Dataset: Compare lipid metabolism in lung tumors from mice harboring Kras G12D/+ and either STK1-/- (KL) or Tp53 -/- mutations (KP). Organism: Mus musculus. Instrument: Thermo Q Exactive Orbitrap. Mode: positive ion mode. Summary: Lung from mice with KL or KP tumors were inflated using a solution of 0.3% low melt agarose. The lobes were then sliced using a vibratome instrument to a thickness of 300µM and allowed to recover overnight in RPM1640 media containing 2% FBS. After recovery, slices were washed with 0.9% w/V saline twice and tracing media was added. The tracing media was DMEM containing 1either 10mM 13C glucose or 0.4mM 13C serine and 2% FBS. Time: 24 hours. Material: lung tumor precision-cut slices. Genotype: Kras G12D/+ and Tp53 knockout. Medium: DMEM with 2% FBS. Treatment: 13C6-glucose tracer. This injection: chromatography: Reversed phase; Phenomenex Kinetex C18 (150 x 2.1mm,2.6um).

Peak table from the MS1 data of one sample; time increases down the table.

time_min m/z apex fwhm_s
6.38 393.308 7.8e6 7
6.38 715.366 1.3e6 5
6.38 409.282 9.0e5 7
6.39 709.357 8.6e5 5
6.39 530.288 8.2e5 5
6.40 636.387 2.1e6 5
6.42 586.452 3.5e6 5
6.43 624.387 3.5e6 6
6.43 291.253 2.6e6 5
6.45 416.337 6.5e6 6
6.46 490.290 5.0e6 5
6.46 479.345 2.8e6 6
6.46 477.338 2.6e6 5
6.46 476.335 2.4e6 5
6.46 478.342 2.2e6 6
6.46 474.328 2.1e6 6
6.46 475.332 2.0e6 5
6.46 480.348 1.7e6 5
6.46 493.300 1.6e6 5
6.46 483.359 1.5e6 5
6.47 481.352 2.5e6 5
6.47 655.316 1.1e6 5
6.47 652.419 8.4e5 5
6.48 555.293 7.3e6 5
6.48 595.285 1.7e6 6
6.49 573.303 3.4e6 5
6.49 542.426 3.4e6 6
6.49 558.303 2.3e6 5
6.49 576.313 1.0e6 5
6.49 299.306 1.0e6 9
6.50 276.290 2.6e6 5
6.50 356.246 1.2e6 5
6.51 650.403 2.7e6 5
6.51 641.412 1.8e6 5
6.51 498.282 1.2e6 6
6.52 660.385 4.2e6 6
6.55 498.400 3.1e6 5
6.55 524.298 3.0e6 6
6.58 542.324 1.1e6 6
6.59 584.473 1.0e6 5
6.60 303.289 3.5e6 5
6.60 320.316 2.3e6 5
6.61 467.277 3.0e6 5
6.61 485.287 3.0e6 5
6.61 313.274 2.6e6 17
6.61 383.246 2.4e6 5
6.61 540.447 1.9e6 5
6.61 507.269 1.5e6 5
6.61 449.266 1.3e6 5
6.61 400.273 1.1e6 5
6.61 473.297 9.9e5 5
6.61 491.307 9.9e5 5
6.61 405.228 9.2e5 5
6.62 454.374 3.2e6 5
6.62 655.428 8.6e5 6
6.63 652.418 6.6e6 6
6.63 496.421 2.9e6 5
6.63 433.331 1.9e6 5
6.63 674.400 1.3e6 5
6.63 576.377 1.1e6 5
6.63 347.315 3.5e6 5
6.63 532.351 3.1e6 5
6.63 452.394 3.0e6 5
6.63 449.254 1.6e6 5
6.64 488.325 4.9e6 5
6.64 364.342 4.3e6 5
6.64 444.299 3.5e6 5
6.64 408.368 3.3e6 5
6.64 391.342 1.5e6 5
6.64 493.281 1.0e6 5
6.64 590.426 8.2e5 6
6.66 582.376 2.3e6 5
6.66 500.277 1.1e6 5
6.67 386.326 1.3e6 5
6.67 581.308 1.1e6 5
6.68 487.356 3.6e6 5
6.69 482.324 1.8e6 6
6.70 410.347 2.4e6 5
6.70 546.400 9.5e5 6
6.70 546.280 9.2e5 7
6.71 524.298 6.5e6 6
6.71 570.340 1.5e6 5
6.71 517.329 1.0e6 5
6.72 403.232 2.9e6 5
6.72 519.316 1.3e6 7
6.72 329.159 1.3e6 5
6.72 610.407 1.1e6 6
6.73 442.352 2.7e6 6
6.73 372.347 1.0e6 5
6.73 397.331 9.0e5 13
6.74 516.306 4.8e6 8
6.74 596.392 3.7e6 5
6.75 691.425 2.4e6 6
6.75 704.390 1.6e6 5
6.75 725.482 9.6e5 5
6.76 445.308 8.5e5 5
6.77 452.277 2.3e6 7
6.77 349.295 1.2e6 5
6.78 366.321 1.2e6 6
6.78 502.374 8.4e5 7
6.82 559.324 2.5e6 5
6.82 622.408 1.1e6 12
6.82 692.449 8.6e5 6
6.83 542.322 3.2e6 5
6.83 545.332 2.0e6 5
6.83 313.321 2.9e6 13
6.83 627.387 1.2e6 5
6.84 332.321 1.5e6 7
6.84 600.468 9.4e5 6
6.85 568.340 6.5e6 6
6.85 566.322 2.4e6 6
6.85 398.326 1.9e6 7
6.85 614.332 1.3e6 5
6.85 569.332 8.8e5 6
6.86 574.340 4.9e6 6
6.86 448.342 4.9e6 6
6.86 592.350 2.5e6 5
6.86 571.350 2.1e6 5
6.86 454.329 9.8e5 5
6.87 509.338 2.7e6 6
6.88 482.324 5.8e6 5
6.88 485.334 2.0e6 5
6.89 305.269 1.9e6 6
6.89 504.306 8.7e5 5
6.90 517.330 6.7e6 6
6.90 539.312 1.0e6 6
6.91 556.442 1.3e6 5
6.92 478.293 4.7e6 5
6.92 624.424 1.5e6 6
6.92 481.303 9.9e5 5
6.94 524.275 1.4e6 5
6.94 529.303 1.0e6 5
6.95 526.293 4.4e6 6
6.95 505.303 1.3e6 5
6.96 445.308 4.7e6 5
6.96 348.274 2.2e6 6
6.96 410.266 8.6e5 5
6.97 645.362 1.2e6 5
6.97 706.465 4.9e6 5
6.97 311.294 2.5e6 6
6.97 728.447 1.4e6 5
6.97 628.335 1.0e6 5
6.97 709.475 9.6e5 5
6.98 332.321 1.7e6 6
6.98 468.314 1.5e6 5
6.99 326.378 7.2e6 9
6.99 504.334 4.2e6 5
6.99 486.324 4.0e6 5
6.99 512.416 1.7e6 6
6.99 261.242 1.1e6 5
7.00 545.333 3.6e6 6
7.01 542.322 7.1e6 6
7.01 571.349 6.0e6 5
7.01 590.321 2.4e6 6
7.03 566.322 5.9e6 5
7.03 569.332 1.9e6 5
7.08 624.387 2.2e6 6
7.08 694.465 2.0e6 5
7.08 468.389 2.0e6 5
7.08 341.305 1.9e6 6
7.09 368.316 1.4e6 8
7.09 548.274 1.4e6 6
7.10 529.302 3.3e6 5
7.10 524.275 2.8e6 7
7.10 481.303 2.8e6 5
7.10 500.274 9.4e5 6
7.11 505.302 3.9e6 6
7.11 422.324 3.1e6 6
7.11 504.366 1.2e6 6
7.11 610.407 1.1e6 6
7.11 405.263 7.9e5 6
7.12 509.383 2.7e6 6
7.12 511.390 2.3e6 6
7.12 508.380 1.8e6 5
7.12 526.313 1.7e6 7
7.12 506.373 1.6e6 6
7.13 521.332 3.8e6 7
7.13 507.376 2.4e6 5
7.13 513.396 1.4e6 6
7.13 505.369 1.4e6 6
7.13 534.295 1.2e6 7
7.13 503.362 9.3e5 6
7.15 638.403 4.2e6 6
7.16 424.363 2.2e6 5
7.16 330.246 8.5e5 9
7.18 307.334 3.2e6 9
7.18 546.355 2.4e6 6
7.19 289.323 2.6e6 10
7.19 652.455 2.6e6 5
7.19 438.394 9.5e5 5
7.19 549.365 9.2e5 6
7.19 450.358 8.6e5 7
7.20 300.290 3.6e6 9
7.20 282.279 3.3e6 9
7.22 454.293 5.4e6 5
7.22 568.361 2.5e6 5
7.22 457.303 1.6e6 5
7.22 582.377 1.3e6 5
7.23 719.533 2.4e6 6
7.23 741.515 8.0e5 5
7.24 580.361 3.9e6 5
7.24 561.365 2.3e6 8
7.24 351.229 1.7e6 4
7.24 421.340 1.1e6 5
7.25 346.274 6.1e6 4
7.25 363.310 1.5e6 5
7.25 381.336 9.1e5 7
7.26 594.376 6.1e6 6
7.26 623.316 2.3e6 4
7.26 380.337 1.7e6 5
7.26 597.386 1.6e6 6
7.27 601.334 5.6e6 5
7.27 586.334 3.1e6 5
7.27 570.355 2.5e6 5
7.27 336.326 1.7e6 9
7.27 604.344 1.6e6 5
7.27 573.365 1.1e6 6
7.28 341.305 1.9e6 6
7.29 608.392 1.5e6 8
7.30 548.295 9.3e5 7
7.31 444.368 2.6e6 10
7.31 555.388 1.6e6 9
7.31 610.407 3.5e6 7
7.31 478.329 1.0e6 6
7.32 508.379 5.4e6 6
7.32 504.365 3.8e6 6
7.32 503.362 2.8e6 7
7.32 515.403 1.3e6 6
7.33 509.383 8.0e6 6
7.33 507.376 7.1e6 6
7.33 511.389 7.1e6 7
7.33 505.369 4.5e6 7
7.33 513.396 4.2e6 6
7.33 284.331 8.7e5 18
7.34 506.373 4.8e6 7
7.36 528.308 1.7e6 6
7.37 521.331 8.8e6 9
7.37 322.274 8.3e5 5
7.38 525.365 7.3e6 6
7.38 546.355 4.6e6 6
7.38 534.295 2.8e6 9
7.38 319.284 2.1e6 6
7.38 549.365 1.8e6 7
7.38 336.311 9.1e5 6
7.38 544.338 1.6e6 7
7.38 537.305 8.1e5 9
7.39 315.174 3.2e6 5
7.41 336.326 4.0e6 6
7.42 622.408 7.0e6 10
7.42 309.349 3.4e6 12
7.42 475.297 2.1e6 5
7.43 285.242 1.1e6 9
7.43 479.285 9.2e5 6
7.43 436.282 8.9e5 5
7.43 492.324 7.9e5 5
7.44 476.275 2.8e6 6
7.44 624.424 1.9e6 5
7.44 680.450 9.3e5 5
7.45 638.439 3.3e6 5
7.46 504.308 2.0e6 6
7.46 302.305 1.4e6 12
7.47 480.309 6.8e6 6
7.47 409.331 1.7e6 5
7.47 483.319 8.5e5 6
7.49 466.327 1.1e6 5
7.50 275.258 1.6e6 6
7.51 500.373 1.2e6 6
7.52 636.424 3.3e6 13
7.52 360.362 2.5e6 12
7.52 399.310 1.6e6 5
7.52 434.348 1.1e6 5
7.52 439.303 1.0e6 5
7.52 576.384 8.5e5 13
7.55 575.380 2.7e6 14
7.55 462.298 1.4e6 6
7.56 352.321 7.9e6 6
7.56 374.303 1.2e6 7
7.56 411.369 8.2e5 6
7.57 572.371 9.4e5 5
7.58 544.337 8.5e6 6
7.58 694.465 6.1e6 6
7.58 547.347 4.2e6 6
7.58 716.447 1.6e6 6
7.58 340.321 1.1e6 5
7.58 697.475 9.3e5 6
7.58 515.387 6.1e6 5
7.58 414.358 4.2e6 6
7.58 641.449 3.0e6 5
7.58 537.369 8.2e5 6
7.58 560.311 8.0e5 6
7.59 660.421 4.0e6 7
7.61 417.336 5.8e6 6
7.61 435.347 1.8e6 5
7.62 457.329 2.6e6 7
7.62 477.394 8.3e5 6
7.63 399.326 2.3e6 6
7.63 379.238 1.2e6 5
7.66 348.289 1.0e6 6
7.67 502.290 4.4e6 6
7.67 483.318 3.1e6 6
7.67 548.371 1.2e6 5
7.67 530.324 8.2e5 5
7.68 452.373 5.6e6 6
7.68 653.449 4.0e6 11
7.68 688.499 2.0e6 5
7.68 473.340 1.9e6 6
7.69 403.305 5.9e6 5
7.69 693.455 1.5e6 6
7.70 704.447 7.1e6 7
7.70 425.287 6.1e6 5
7.70 707.457 1.1e6 6
7.70 453.319 1.0e6 5
7.71 602.371 1.9e6 6
7.71 620.381 9.6e5 6
7.72 301.211 2.4e6 7
7.72 672.421 1.7e6 14
7.72 351.250 2.0e6 6
7.74 329.269 1.4e6 8
7.74 580.397 9.1e5 7
7.75 269.247 1.3e6 5
7.75 317.247 1.2e6 6
7.76 572.371 2.6e6 6
7.78 545.361 2.1e6 7
7.80 389.268 1.2e6 6
7.81 537.369 7.6e6 6
7.81 504.342 6.7e6 6
7.81 513.366 2.0e6 6
7.81 514.381 1.5e6 5
7.82 510.356 4.5e6 6
7.82 485.370 2.8e6 6
7.82 532.338 8.8e5 6
7.84 532.366 2.2e6 5
7.84 554.347 1.0e6 5
7.85 514.356 1.8e6 5
7.86 530.324 3.0e6 5
7.86 327.232 9.5e5 6
7.86 589.396 1.4e6 15
7.87 280.263 2.3e6 5
7.88 523.360 2.1e6 7
7.88 521.415 1.2e6 5
7.88 526.370 1.0e6 6
7.89 548.371 4.2e6 6
7.89 518.405 2.3e6 5
7.89 551.381 2.3e6 5
7.89 552.366 1.3e6 5
7.90 495.322 9.5e5 7
7.91 441.308 1.9e6 5
7.91 468.308 1.1e6 6
7.92 460.280 6.2e6 7
7.92 443.323 1.6e6 5
7.93 466.328 1.6e6 6
7.93 462.295 1.4e6 7
7.93 263.237 8.0e5 8
7.93 355.284 8.0e5 8
7.94 466.389 1.0e6 6
8.00 506.361 1.7e6 6
8.01 674.463 8.6e5 5
8.04 530.359 8.2e5 5
8.05 508.377 3.6e6 6
8.07 747.456 1.7e6 6
8.07 546.353 3.6e6 6
8.07 549.363 1.1e6 6
8.08 527.381 7.2e6 6
8.10 731.460 3.5e6 6
8.10 624.460 8.0e5 6
8.11 686.358 1.5e6 5
8.12 697.361 4.9e6 5
8.12 1290.631 3.4e6 5
8.12 972.481 1.6e6 4
8.12 669.331 1.4e6 5
8.12 656.808 1.2e6 4
8.12 1295.586 1.1e6 5
8.13 675.261 1.8e6 6
8.14 696.354 4.7e6 6
8.17 678.471 4.5e6 6
8.17 575.381 2.5e6 7
8.17 681.480 1.0e6 7
8.17 608.393 9.2e5 6
8.18 504.306 1.0e6 6
8.19 622.409 2.0e6 7
8.19 636.461 8.7e5 15
8.20 808.571 2.1e6 8
8.20 600.343 8.8e5 5
8.23 566.382 1.4e6 6
8.30 583.419 1.1e6 5
8.31 549.363 8.4e6 6
8.31 1047.735 2.6e6 4
8.31 1050.745 1.8e6 4
8.31 565.337 8.1e5 6
8.32 562.327 2.5e6 6
8.40 703.539 1.5e6 8
8.40 734.570 1.2e6 2
8.40 985.624 1.2e6 5
8.41 504.307 4.1e6 6
8.41 963.642 3.8e6 4
8.41 966.652 9.3e5 4
8.41 680.450 1.5e6 6
8.42 745.477 2.5e6 5
8.43 523.325 2.1e6 6
8.44 669.332 1.0e6 5
